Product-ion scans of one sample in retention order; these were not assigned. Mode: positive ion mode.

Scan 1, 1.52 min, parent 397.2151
[312.1578, 105], [290.1532, 104], [270.1080, 92], [227.1015, 223], [184.0468, 89], [175.1085, 118], [155.0669, 92], [136.0278, 102], [129.0860, 418], [127.0699, 163], [120.0626, 95], [110.0540, 1000], [86.0766, 226], [84.0585, 156]

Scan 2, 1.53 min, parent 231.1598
[184.0303, 31], [144.0881, 52], [129.0873, 48], [126.0387, 41], [110.0528, 62], [87.0779, 31], [86.0763, 1000], [85.0091, 319], [84.0614, 135]

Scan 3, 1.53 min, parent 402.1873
[355.1557, 370], [350.2003, 419], [320.1891, 530], [269.1394, 444], [223.1337, 338], [217.1055, 629], [185.0791, 502], [157.0842, 454], [155.0663, 491], [148.0448, 560], [130.0349, 641], [127.0699, 398], [102.0353, 333], [84.0602, 1000]

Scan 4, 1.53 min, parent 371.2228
[371.2212, 495], [197.1171, 706], [173.0750, 188], [169.0885, 157], [155.0665, 350], [147.0968, 556], [131.0719, 153], [130.0698, 1000], [129.0869, 385], [129.0471, 341], [110.0543, 359], [86.0767, 882], [84.0611, 589], [84.0257, 183]

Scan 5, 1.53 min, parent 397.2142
[397.2108, 203], [311.1503, 247], [227.1038, 404], [182.0653, 218], [169.1182, 262], [157.0902, 231], [155.0650, 450], [143.1024, 221], [136.0578, 259], [129.0851, 192], [127.0712, 211], [110.0544, 1000], [84.0589, 319], [84.0239, 286]

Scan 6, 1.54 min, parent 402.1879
[373.1645, 639], [320.1891, 339], [221.1192, 300], [215.1248, 437], [195.1345, 395], [185.0777, 484], [173.0798, 332], [155.0658, 423], [148.0449, 356], [130.0324, 487], [129.0843, 566], [86.0756, 361], [84.0611, 1000], [84.0257, 692]

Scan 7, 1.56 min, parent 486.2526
[253.1404, 275], [245.1025, 1000], [187.0947, 725], [185.0791, 447], [157.0814, 219], [155.0663, 234], [152.0945, 213], [143.0634, 231], [131.1026, 461], [130.0353, 247], [129.0853, 340], [110.0529, 265], [86.0782, 516], [84.0234, 332]

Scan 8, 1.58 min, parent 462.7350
[240.1215, 154], [239.1410, 221], [231.1634, 214], [229.1411, 146], [215.1259, 381], [201.1100, 257], [199.0574, 144], [187.1313, 224], [181.0832, 182], [171.0616, 152], [155.0630, 150], [136.0607, 1000], [110.0569, 206], [86.0773, 260]

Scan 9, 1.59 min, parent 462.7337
[420.7112, 244], [366.1929, 127], [285.1587, 118], [245.0658, 200], [240.1213, 221], [239.1383, 151], [229.1401, 166], [215.1239, 339], [211.0985, 123], [181.0836, 134], [136.0591, 1000], [129.0845, 283], [128.0557, 117], [86.0790, 336]

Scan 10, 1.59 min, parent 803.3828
[803.3809, 1000], [737.2368, 136], [548.2386, 128], [473.2457, 253], [472.2360, 703], [454.2299, 128], [444.2439, 335], [373.1715, 345], [344.1799, 151], [332.1356, 452], [259.1362, 132], [245.0650, 157], [240.1177, 138], [98.0444, 125]

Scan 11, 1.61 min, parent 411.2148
[373.1379, 325], [368.1977, 189], [325.1145, 245], [283.1375, 172], [233.1199, 256], [187.0947, 1000], [171.0658, 205], [155.0655, 348], [143.1035, 194], [129.0854, 489], [127.0699, 268], [127.0221, 172], [84.0623, 259], [84.0242, 199]

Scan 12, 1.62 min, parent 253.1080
[251.1458, 45], [234.1143, 44], [207.0970, 115], [196.0254, 36], [166.0713, 154], [149.0443, 68], [131.0326, 62], [129.0850, 59], [121.0669, 78], [120.0639, 1000], [110.0532, 122], [103.0351, 83], [86.0774, 133], [84.0606, 100]

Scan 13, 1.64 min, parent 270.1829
[270.1812, 293], [212.1352, 80], [211.1318, 1000], [184.1392, 103], [183.1363, 718], [166.1101, 176], [165.1237, 82], [138.1119, 95], [129.0852, 159], [120.0651, 132], [110.0534, 115], [98.0410, 272], [86.0772, 115], [84.0615, 218]

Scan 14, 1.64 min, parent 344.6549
[265.0721, 145], [237.0774, 89], [229.1072, 210], [227.0973, 431], [209.0899, 65], [199.0956, 571], [183.1004, 184], [129.0855, 75], [110.0534, 1000], [97.0098, 139], [86.0771, 273], [85.0081, 103], [84.0603, 70], [84.0247, 138]

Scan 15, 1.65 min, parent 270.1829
[270.1816, 142], [212.1339, 150], [211.1320, 1000], [183.1355, 438], [166.1114, 45], [141.0865, 73], [136.0439, 39], [129.0835, 75], [120.0656, 61], [110.0538, 73], [98.0421, 169], [86.0765, 53], [84.0619, 113], [84.0247, 47]

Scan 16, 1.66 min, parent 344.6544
[265.0729, 138], [252.0984, 73], [244.1543, 75], [244.1094, 88], [237.0751, 74], [229.1050, 218], [228.1023, 62], [227.0990, 419], [199.0946, 387], [183.0992, 153], [110.0536, 1000], [97.0093, 79], [86.0768, 150], [84.0246, 128]

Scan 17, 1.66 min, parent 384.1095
[286.1424, 71], [253.0668, 93], [252.0629, 1000], [234.0524, 111], [215.1286, 141], [206.0545, 89], [192.0369, 102], [188.0437, 158], [162.0627, 236], [155.0667, 82], [136.0573, 203], [129.0854, 141], [110.0531, 98], [84.0612, 80]

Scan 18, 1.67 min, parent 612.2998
[612.2916, 176], [525.2216, 184], [455.2344, 420], [454.2270, 1000], [436.2182, 161], [384.1085, 153], [373.1354, 126], [357.1776, 444], [268.1201, 206], [187.0964, 413], [155.0643, 153], [142.0342, 101], [129.0856, 107], [127.0701, 154]

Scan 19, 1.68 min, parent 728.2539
[728.2480, 294], [679.7584, 302], [679.2544, 318], [620.2756, 257], [444.2450, 241], [385.2112, 247], [331.1509, 387], [263.0982, 350], [262.0954, 1000], [245.0677, 395], [217.0697, 279], [147.0611, 785], [130.0338, 517], [129.0861, 347]

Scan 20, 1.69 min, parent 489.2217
[373.1809, 229], [317.1383, 190], [246.1073, 283], [245.1028, 1000], [245.0665, 283], [242.1373, 277], [231.0874, 273], [203.0892, 664], [185.0787, 273], [168.0551, 207], [159.0630, 204], [147.0615, 243], [129.0846, 323], [86.0757, 257]

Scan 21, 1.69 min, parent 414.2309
[286.1403, 182], [228.1206, 166], [187.0939, 460], [171.1006, 172], [155.0667, 1000], [147.0609, 286], [143.1030, 217], [130.0336, 294], [129.0871, 498], [127.0710, 573], [120.0638, 190], [110.0530, 203], [86.0764, 348], [84.0246, 180]

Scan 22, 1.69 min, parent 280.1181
[200.0576, 469], [182.0461, 93], [175.0728, 271], [172.0618, 95], [158.0115, 153], [137.0645, 99], [136.0594, 1000], [120.0633, 223], [119.0321, 220], [116.0534, 407], [112.0031, 157], [91.0352, 330], [87.0350, 103], [84.0616, 92]

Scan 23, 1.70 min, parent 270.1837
[270.1825, 162], [253.1548, 46], [212.1357, 105], [211.1323, 1000], [184.1390, 78], [183.1361, 598], [166.1089, 117], [141.0859, 96], [138.1132, 69], [113.0900, 51], [112.0693, 33], [98.0415, 307], [86.0777, 86], [85.0204, 45]

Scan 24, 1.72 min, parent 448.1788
[330.2063, 916], [288.1925, 253], [227.1292, 458], [202.0771, 251], [172.0943, 293], [170.0472, 1000], [159.0770, 875], [132.0642, 230], [130.0365, 291], [129.0869, 286], [112.0593, 311], [102.0360, 395], [86.0756, 389], [84.0600, 502]

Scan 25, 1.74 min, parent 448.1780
[330.2098, 750], [285.0796, 442], [227.1304, 215], [202.0736, 160], [185.0417, 167], [171.0506, 177], [170.0465, 523], [159.0772, 1000], [147.0621, 335], [130.0496, 237], [130.0320, 209], [129.0861, 273], [86.0764, 301], [84.0267, 302]

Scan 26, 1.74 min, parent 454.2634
[454.2574, 231], [337.1764, 159], [332.2097, 122], [331.2086, 204], [252.1201, 125], [240.1248, 287], [230.1073, 205], [227.1026, 125], [215.1273, 1000], [169.1223, 152], [129.0844, 460], [120.0641, 135], [86.0782, 152], [84.0610, 335]

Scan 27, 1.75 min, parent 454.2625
[254.1382, 108], [253.1148, 112], [216.1301, 222], [215.1275, 1000], [195.0634, 114], [181.0829, 113], [157.0973, 152], [155.0644, 158], [136.0593, 108], [130.0347, 117], [129.0853, 699], [127.0698, 186], [86.0778, 225], [84.0612, 258]

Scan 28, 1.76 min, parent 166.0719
[121.0652, 151], [120.0627, 1000], [113.0405, 51], [105.0265, 50], [103.0362, 671], [102.9515, 76], [98.0346, 63], [95.0269, 42], [94.0561, 41], [92.0414, 50], [91.0374, 92], [85.9418, 45], [84.9408, 118], [77.0202, 42]

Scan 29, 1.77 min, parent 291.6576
[254.1376, 137], [244.1521, 265], [240.1210, 472], [215.1286, 346], [194.0815, 164], [173.1132, 248], [131.0653, 142], [129.0850, 1000], [129.0497, 146], [120.0652, 137], [110.0519, 137], [86.0756, 357], [84.0597, 355], [84.0250, 701]

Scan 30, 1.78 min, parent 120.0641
[120.0623, 456], [118.0430, 63], [105.0288, 182], [104.8568, 59], [104.0383, 192], [103.0370, 1000], [96.9759, 158], [95.0314, 54], [93.0493, 68], [91.0345, 328], [79.9655, 60], [78.0218, 68], [77.0178, 362], [76.9806, 54]

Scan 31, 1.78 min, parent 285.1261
[285.1257, 267], [268.1018, 114], [257.1283, 115], [212.1092, 201], [166.0473, 143], [143.0984, 139], [129.0869, 124], [120.0631, 346], [116.0542, 203], [111.0527, 136], [110.0535, 1000], [84.0605, 126], [84.0245, 94], [82.0331, 84]

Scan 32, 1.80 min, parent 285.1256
[285.1274, 237], [268.0963, 70], [257.1289, 116], [212.1076, 252], [195.0807, 59], [166.0477, 75], [143.1018, 143], [120.0634, 308], [116.0522, 125], [112.0702, 98], [110.0538, 1000], [86.0781, 81], [84.0585, 94], [83.0402, 93]

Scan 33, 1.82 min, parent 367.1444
[332.1044, 207], [276.1159, 116], [229.0864, 298], [218.0541, 123], [188.0581, 1000], [183.0802, 150], [170.0475, 125], [156.0655, 334], [146.0447, 676], [144.0647, 403], [132.0642, 142], [130.0483, 351], [118.0474, 146], [110.0526, 157]

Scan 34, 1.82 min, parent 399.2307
[399.2274, 1000], [197.1163, 893], [175.1071, 362], [158.0779, 376], [155.0682, 280], [136.0563, 241], [129.0500, 241], [122.0461, 124], [120.0636, 182], [116.0533, 315], [112.0674, 195], [86.0770, 570], [84.0600, 165], [84.0241, 153]

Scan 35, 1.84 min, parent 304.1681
[304.1688, 207], [246.1191, 141], [245.1187, 1000], [218.1259, 119], [217.1225, 531], [200.0951, 135], [175.0732, 114], [145.0477, 82], [143.1020, 95], [132.0858, 111], [120.0640, 153], [98.0409, 214], [91.0360, 114], [86.0769, 315]

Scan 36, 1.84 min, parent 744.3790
[744.3763, 548], [727.3650, 206], [726.3640, 372], [692.3419, 280], [691.3401, 314], [690.3497, 1000], [672.3308, 236], [660.3326, 257], [324.1744, 181], [274.1409, 179], [207.0973, 209], [192.0899, 234], [191.1043, 177], [129.0842, 209]

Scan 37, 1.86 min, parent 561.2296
[418.1827, 203], [417.1753, 387], [369.0975, 159], [304.1241, 457], [247.0993, 938], [231.0824, 175], [227.0914, 216], [207.1035, 161], [171.0623, 1000], [166.0740, 201], [136.0470, 159], [129.0838, 214], [127.0679, 328], [114.0486, 351]

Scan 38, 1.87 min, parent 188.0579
[170.0489, 71], [147.0510, 67], [146.0456, 303], [144.0645, 189], [144.0285, 94], [143.0572, 236], [142.0489, 135], [118.0480, 1000], [117.0404, 75], [116.0361, 76], [115.0363, 396], [100.9110, 78], [91.0357, 88], [90.9280, 66]

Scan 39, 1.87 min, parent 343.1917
[286.1663, 89], [224.1033, 85], [183.0987, 215], [158.0764, 112], [155.0675, 697], [141.0916, 82], [130.0707, 113], [129.0870, 168], [127.0697, 1000], [110.0518, 91], [102.0384, 170], [86.0768, 327], [84.0582, 141], [84.0232, 84]

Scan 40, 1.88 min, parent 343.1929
[201.1115, 181], [183.1400, 140], [183.0990, 295], [173.0777, 172], [159.0621, 130], [155.0673, 702], [147.0973, 126], [138.0755, 139], [129.0873, 185], [127.0706, 1000], [110.0532, 325], [102.0362, 128], [86.0767, 223], [84.0624, 221]

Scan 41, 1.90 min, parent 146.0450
[146.0463, 99], [144.0636, 217], [143.0592, 58], [142.0479, 61], [128.0384, 59], [119.0512, 129], [118.0473, 756], [117.0405, 519], [116.0387, 78], [115.0375, 113], [92.0369, 81], [91.0352, 1000], [90.0260, 67], [89.0180, 57]

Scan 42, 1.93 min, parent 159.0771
[159.0771, 224], [143.0527, 60], [142.0491, 256], [140.0376, 94], [133.0702, 61], [132.0640, 723], [131.0563, 97], [130.0485, 504], [129.0237, 38], [118.0481, 62], [117.0401, 1000], [116.0376, 149], [115.0371, 570], [106.9738, 40]

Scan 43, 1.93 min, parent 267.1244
[188.0598, 68], [176.0922, 52], [166.0723, 280], [160.0958, 40], [159.0837, 40], [146.0483, 60], [136.0462, 116], [132.0639, 62], [131.0333, 118], [121.0662, 97], [120.0630, 1000], [110.0431, 57], [101.0512, 61], [84.0608, 100]

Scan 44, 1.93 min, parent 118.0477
[118.0463, 439], [116.0327, 61], [115.0363, 41], [108.9380, 31], [103.0357, 79], [95.0298, 61], [92.0394, 157], [91.0345, 1000], [90.0259, 187], [89.0204, 359]

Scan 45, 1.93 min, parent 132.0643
[132.0647, 502], [130.0490, 614], [128.0315, 95], [118.0439, 91], [117.0400, 1000], [116.0450, 58], [115.0363, 311], [105.0519, 187], [103.0365, 78], [93.0389, 122], [91.0330, 121], [90.0248, 180], [79.0347, 123], [77.0178, 140]

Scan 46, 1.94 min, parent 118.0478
[118.0473, 227], [115.0396, 37], [103.0370, 69], [91.0351, 1000], [90.0267, 130], [89.0194, 138]

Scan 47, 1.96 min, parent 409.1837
[206.0850, 30], [205.0858, 135], [189.0616, 150], [188.0576, 1000], [173.1157, 30], [159.0777, 47], [146.0447, 326], [144.0642, 52], [110.0530, 42]

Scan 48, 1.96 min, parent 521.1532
[341.2113, 145], [260.0918, 133], [259.0831, 454], [246.0512, 126], [245.0476, 478], [241.0729, 218], [217.0517, 590], [188.0583, 223], [148.0071, 118], [146.0124, 1000], [130.0355, 139], [110.0529, 145], [86.0416, 160], [84.0249, 129]

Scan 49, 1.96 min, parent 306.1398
[304.1684, 194], [287.1398, 102], [246.1226, 190], [245.1182, 1000], [217.1218, 528], [200.0954, 107], [175.0726, 173], [172.0972, 95], [136.0454, 86], [129.0852, 473], [120.0624, 163], [98.0407, 258], [86.0777, 96], [84.0620, 106]

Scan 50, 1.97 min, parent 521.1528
[341.2119, 97], [259.0793, 253], [245.0492, 274], [244.1172, 203], [241.0713, 285], [217.0527, 374], [188.0558, 127], [147.0170, 115], [146.0118, 1000], [130.0326, 130], [104.9825, 141], [102.0355, 148], [100.0017, 131], [84.0241, 155]

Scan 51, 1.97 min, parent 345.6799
[262.1302, 309], [205.0895, 247], [201.1117, 1000], [183.0982, 794], [173.1144, 282], [157.0837, 408], [156.0849, 225], [155.0657, 334], [147.0986, 270], [129.0863, 355], [127.0709, 409], [116.0532, 457], [86.0766, 411], [84.0614, 206]

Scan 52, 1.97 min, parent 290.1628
[261.0462, 222], [174.0093, 200], [159.0608, 372], [143.1033, 683], [132.0845, 545], [131.0677, 426], [129.0835, 519], [120.0614, 244], [115.0368, 244], [114.0216, 184], [113.0500, 224], [86.0767, 1000], [84.0594, 461], [84.0271, 394]

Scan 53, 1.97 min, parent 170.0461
[170.0447, 420], [143.0421, 38], [142.0491, 314], [141.0394, 48], [116.0355, 89], [115.0375, 1000], [96.0592, 41], [84.9404, 89]

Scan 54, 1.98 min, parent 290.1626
[279.0522, 211], [251.0587, 140], [219.1470, 136], [203.0204, 145], [192.0159, 213], [189.1118, 312], [143.1022, 797], [132.0845, 1000], [131.0663, 238], [129.0861, 482], [110.0563, 149], [86.0779, 866], [84.0608, 355], [84.0237, 229]

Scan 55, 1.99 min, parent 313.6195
[291.0800, 211], [245.0459, 216], [239.1423, 219], [195.0792, 216], [171.0683, 201], [169.1195, 187], [136.0582, 1000], [129.0855, 314], [120.0615, 410], [110.0509, 349], [104.0306, 312], [101.0891, 189], [91.0344, 197], [84.0603, 282]

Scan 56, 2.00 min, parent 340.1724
[323.1412, 846], [305.1264, 398], [288.1019, 296], [266.1151, 1000], [249.0864, 509], [244.1153, 253], [227.0901, 270], [155.0759, 693], [147.0602, 410], [132.0626, 247], [120.0638, 340], [110.0539, 898], [86.0765, 302], [84.0248, 339]

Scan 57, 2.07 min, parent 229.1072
[184.1098, 38], [183.1013, 82], [155.1041, 51], [141.0859, 105], [138.0751, 76], [118.0686, 116], [117.0584, 46], [116.0532, 1000], [113.0896, 35], [87.0798, 78], [86.0767, 846], [85.0277, 35], [84.0613, 51], [84.0245, 739]

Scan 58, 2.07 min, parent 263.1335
[244.1622, 98], [195.0678, 222], [167.0671, 298], [157.1192, 161], [147.0974, 87], [133.0153, 117], [130.0699, 97], [129.0856, 116], [121.0665, 94], [120.0642, 181], [111.0400, 86], [86.0768, 1000], [84.0609, 99], [84.0244, 271]

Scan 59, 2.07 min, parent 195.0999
[195.1020, 297], [177.0901, 59], [164.9962, 60], [154.0573, 56], [136.0303, 57], [135.0283, 514], [134.9292, 120], [120.0619, 57], [109.0466, 59], [107.0336, 183], [105.0533, 55], [99.0454, 198], [98.0411, 1000], [84.0620, 166]

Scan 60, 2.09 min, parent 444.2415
[245.1226, 94], [244.1186, 1000], [231.1050, 40], [230.1038, 174], [227.0914, 130], [213.0744, 71], [174.1160, 45], [173.1147, 414], [148.0644, 53], [147.0614, 714], [130.0334, 260], [115.0674, 60], [86.0769, 278], [84.0237, 35]

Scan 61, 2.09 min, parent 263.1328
[244.1523, 108], [195.0638, 209], [167.0670, 319], [150.0440, 111], [147.0967, 93], [139.9852, 65], [133.0158, 87], [129.0861, 120], [122.0496, 76], [118.0472, 57], [104.0332, 120], [87.0794, 92], [86.0768, 1000], [84.0606, 337]

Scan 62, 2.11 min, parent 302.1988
[241.0233, 69], [199.1666, 80], [187.1301, 73], [183.0984, 113], [145.0809, 149], [143.0648, 105], [136.0572, 77], [130.0895, 69], [130.0314, 71], [110.0527, 237], [100.0553, 90], [86.0766, 1000], [84.0618, 112], [84.0249, 78]

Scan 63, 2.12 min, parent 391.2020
[357.1937, 337], [339.1834, 218], [309.1736, 618], [231.1288, 166], [230.1273, 1000], [216.1122, 159], [212.1173, 231], [198.1019, 227], [189.0739, 442], [164.0907, 226], [150.0748, 213], [129.0843, 161], [120.0615, 175], [86.0768, 268]

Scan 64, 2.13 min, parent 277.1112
[259.1322, 477], [175.1032, 208], [175.0708, 244], [158.0137, 998], [146.0100, 460], [136.0578, 332], [132.0643, 232], [130.0150, 633], [120.0628, 640], [112.0049, 1000], [110.0515, 271], [100.0029, 509], [91.0353, 330], [84.0606, 348]

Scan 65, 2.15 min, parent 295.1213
[231.1085, 88], [182.1165, 85], [166.0711, 442], [154.0019, 94], [146.0146, 132], [136.0611, 86], [130.0698, 83], [120.0631, 1000], [110.0515, 192], [107.0302, 145], [86.0757, 250], [84.9375, 73], [84.0602, 153], [84.0236, 243]

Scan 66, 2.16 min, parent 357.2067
[227.1043, 222], [213.0777, 286], [209.1006, 239], [173.0774, 232], [155.0663, 797], [143.1019, 340], [129.0852, 964], [127.0690, 437], [110.0538, 879], [86.0775, 655], [85.0619, 227], [84.0614, 1000], [84.0257, 225], [82.0478, 234]

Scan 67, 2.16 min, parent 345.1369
[343.1830, 94], [284.1308, 149], [157.0827, 195], [156.0698, 83], [155.0697, 135], [136.0600, 1000], [130.0493, 116], [129.0869, 126], [116.0528, 112], [110.0546, 221], [91.0357, 154], [86.0761, 158], [84.0603, 214], [84.0230, 76]

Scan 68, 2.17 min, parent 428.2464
[245.1214, 198], [244.1191, 1000], [227.0916, 128], [189.0675, 112], [166.0713, 115], [147.0621, 434], [130.0340, 341], [129.0865, 308], [116.0525, 139], [114.0492, 572], [86.0771, 292], [86.0400, 109], [84.0609, 134], [84.0239, 126]

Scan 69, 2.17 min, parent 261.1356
[244.1560, 77], [213.0853, 46], [167.0659, 61], [157.1278, 51], [152.0872, 52], [142.0394, 52], [133.0146, 111], [130.0345, 70], [129.0845, 82], [110.0548, 134], [87.0786, 45], [86.0770, 1000], [84.0595, 98], [84.0241, 239]

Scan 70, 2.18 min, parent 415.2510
[298.0927, 260], [203.0901, 1000], [199.1667, 244], [185.1529, 234], [171.0640, 226], [169.1212, 213], [169.0962, 201], [158.0770, 221], [143.1031, 355], [140.0623, 262], [129.0870, 278], [110.0537, 267], [86.0771, 838], [84.0237, 291]

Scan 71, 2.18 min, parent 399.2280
[399.2286, 986], [244.1176, 485], [197.1161, 1000], [175.1055, 415], [158.0774, 824], [157.0811, 314], [156.0985, 444], [155.0669, 463], [129.0864, 596], [127.0717, 412], [116.0546, 553], [110.0536, 390], [84.0617, 583], [84.0272, 385]

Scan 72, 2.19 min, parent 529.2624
[458.2468, 159], [407.1928, 145], [331.1522, 295], [314.1245, 185], [311.1705, 169], [244.1187, 387], [226.1079, 248], [203.0919, 181], [187.0975, 1000], [187.0582, 475], [171.0998, 145], [159.0560, 151], [155.0667, 554], [129.0837, 189]

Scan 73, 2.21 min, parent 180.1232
[176.9669, 129], [153.1257, 98], [130.0880, 135], [129.0861, 282], [127.9794, 94], [127.0413, 88], [123.0255, 88], [122.0373, 96], [120.0635, 139], [104.0310, 159], [96.9203, 104], [86.0757, 116], [85.0593, 116], [84.0618, 1000]

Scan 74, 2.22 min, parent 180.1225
[162.0418, 94], [157.0142, 80], [156.0612, 140], [144.0160, 88], [129.0812, 71], [118.9468, 73], [106.9964, 78], [99.0774, 68], [97.0471, 94], [95.0295, 85], [91.0347, 151], [86.0770, 253], [85.0650, 177], [84.0612, 1000]

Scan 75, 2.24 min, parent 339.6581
[323.1358, 181], [266.1148, 127], [244.1198, 162], [227.0901, 147], [177.0886, 559], [175.1053, 170], [171.0618, 113], [136.0602, 160], [129.0852, 402], [121.0639, 117], [120.0633, 1000], [110.0536, 333], [86.0402, 240], [84.0607, 134]

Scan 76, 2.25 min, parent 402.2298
[244.1161, 458], [225.1513, 350], [212.0864, 266], [171.0997, 985], [157.0809, 375], [143.1039, 367], [133.0441, 836], [129.0845, 1000], [127.0692, 287], [116.0518, 314], [110.0570, 350], [86.0772, 859], [84.0615, 452], [84.0242, 371]

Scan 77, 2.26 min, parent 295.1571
[182.0696, 76], [177.0919, 64], [166.0751, 104], [165.0411, 154], [136.0600, 183], [129.0849, 147], [120.0636, 267], [119.0327, 61], [110.0540, 199], [91.0351, 83], [87.0807, 83], [86.0768, 1000], [84.0611, 161], [84.0237, 83]

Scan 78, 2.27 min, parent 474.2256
[474.2224, 539], [457.2050, 425], [390.2020, 509], [226.1055, 541], [217.1068, 699], [171.0620, 793], [155.0674, 784], [143.0691, 469], [129.0873, 655], [127.0696, 742], [110.0528, 1000], [86.0776, 433], [86.0398, 559], [84.0611, 852]

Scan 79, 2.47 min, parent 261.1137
[261.1141, 161], [188.0945, 72], [155.0677, 143], [154.0589, 270], [136.0602, 703], [120.0641, 1000], [119.0307, 83], [116.0532, 292], [113.0531, 82], [107.0311, 554], [103.0360, 124], [98.0415, 198], [91.0351, 123], [84.0611, 90]

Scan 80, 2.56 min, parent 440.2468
[357.1762, 467], [244.1175, 1000], [244.0880, 233], [230.1281, 566], [213.1072, 198], [200.1301, 211], [169.1201, 393], [164.0941, 407], [155.0656, 216], [147.0616, 288], [129.0859, 221], [120.0636, 250], [110.0544, 290], [86.0771, 604]

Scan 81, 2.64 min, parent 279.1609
[166.0748, 52], [136.0604, 137], [121.0668, 58], [120.0638, 1000], [107.0308, 64], [103.0360, 46], [87.0792, 30], [86.0767, 389]

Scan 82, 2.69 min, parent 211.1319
[211.1316, 553], [194.1034, 61], [183.1361, 319], [155.1395, 227], [155.0639, 93], [154.0591, 1000], [153.0504, 117], [138.1118, 583], [137.0546, 42], [127.0676, 54], [126.1100, 40], [114.0745, 345], [98.0414, 573], [86.0765, 446]

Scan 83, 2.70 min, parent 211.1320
[211.1324, 618], [194.1035, 90], [183.1353, 311], [155.1393, 201], [155.0635, 131], [154.0589, 1000], [153.0507, 117], [138.1117, 762], [127.0716, 110], [126.0612, 71], [114.0740, 539], [98.0414, 738], [87.0801, 80], [86.0762, 735]

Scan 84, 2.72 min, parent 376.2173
[263.1322, 45], [245.1187, 59], [230.1474, 154], [229.1440, 1000], [223.1418, 38], [217.1219, 130], [185.1526, 73], [183.1375, 198], [169.1202, 39], [143.1057, 35], [120.0641, 470], [110.0546, 120], [86.0764, 215], [84.0628, 36]

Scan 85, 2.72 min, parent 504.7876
[468.2446, 222], [339.1952, 152], [292.1192, 138], [249.1501, 191], [230.1031, 957], [229.1440, 1000], [226.1073, 346], [215.1277, 305], [213.0759, 226], [197.1157, 183], [169.1209, 142], [136.0600, 465], [127.0701, 134], [86.0768, 275]

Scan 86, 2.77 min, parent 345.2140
[261.1254, 108], [252.1432, 138], [251.1403, 1000], [234.1115, 107], [229.1431, 334], [224.1456, 124], [223.1438, 958], [211.1342, 84], [183.1365, 115], [178.1205, 178], [166.0467, 83], [116.0533, 384], [110.0538, 874], [86.0762, 204]

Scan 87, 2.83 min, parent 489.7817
[454.2456, 110], [453.2436, 405], [425.2463, 146], [340.1565, 639], [327.2039, 121], [326.2006, 666], [243.0978, 116], [230.1454, 130], [229.1442, 1000], [226.1070, 442], [201.1117, 113], [173.1150, 527], [136.0594, 105], [86.0768, 264]

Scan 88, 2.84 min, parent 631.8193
[610.3457, 72], [609.3391, 104], [384.2262, 85], [376.1812, 173], [371.1548, 103], [365.2106, 131], [341.1440, 70], [337.2159, 145], [261.1138, 244], [233.1182, 203], [231.1046, 126], [230.1024, 1000], [213.0755, 100], [183.1353, 82]

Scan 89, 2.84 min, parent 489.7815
[454.2443, 155], [453.2415, 269], [437.2110, 88], [425.2451, 126], [340.1537, 613], [327.2039, 98], [326.1994, 733], [230.1457, 95], [229.1431, 1000], [226.1074, 361], [201.1118, 81], [173.1156, 411], [120.0638, 108], [86.0763, 325]

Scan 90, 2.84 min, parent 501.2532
[337.2164, 328], [261.1141, 269], [252.1290, 245], [233.1161, 224], [231.1032, 222], [230.1027, 1000], [229.1449, 208], [215.1294, 255], [213.0756, 209], [183.1366, 295], [173.1153, 264], [155.0663, 282], [136.0603, 281], [86.0770, 324]

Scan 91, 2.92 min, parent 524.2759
[509.2446, 68], [508.2368, 134], [486.2669, 56], [426.2080, 110], [425.7064, 419], [425.2043, 1000], [377.1794, 177], [376.6773, 407], [245.1053, 62], [217.1221, 71], [199.1332, 160], [172.1370, 59], [171.1355, 532], [120.0637, 66]

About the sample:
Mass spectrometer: maXis
Preparation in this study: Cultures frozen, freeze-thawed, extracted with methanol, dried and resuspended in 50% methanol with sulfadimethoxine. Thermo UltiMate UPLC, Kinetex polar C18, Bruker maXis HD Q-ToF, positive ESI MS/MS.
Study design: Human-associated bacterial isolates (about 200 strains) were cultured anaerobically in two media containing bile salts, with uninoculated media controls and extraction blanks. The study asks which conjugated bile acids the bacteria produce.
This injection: time: 72 h anaerobic incubation; run type: medium control; strain: Propionibacterium acidifaciens F0233; extract: methanol; medium: reinforced clostridial medium with bile salts; method: polar C18 reverse phase, positive ESI, maXis Q-ToF
Data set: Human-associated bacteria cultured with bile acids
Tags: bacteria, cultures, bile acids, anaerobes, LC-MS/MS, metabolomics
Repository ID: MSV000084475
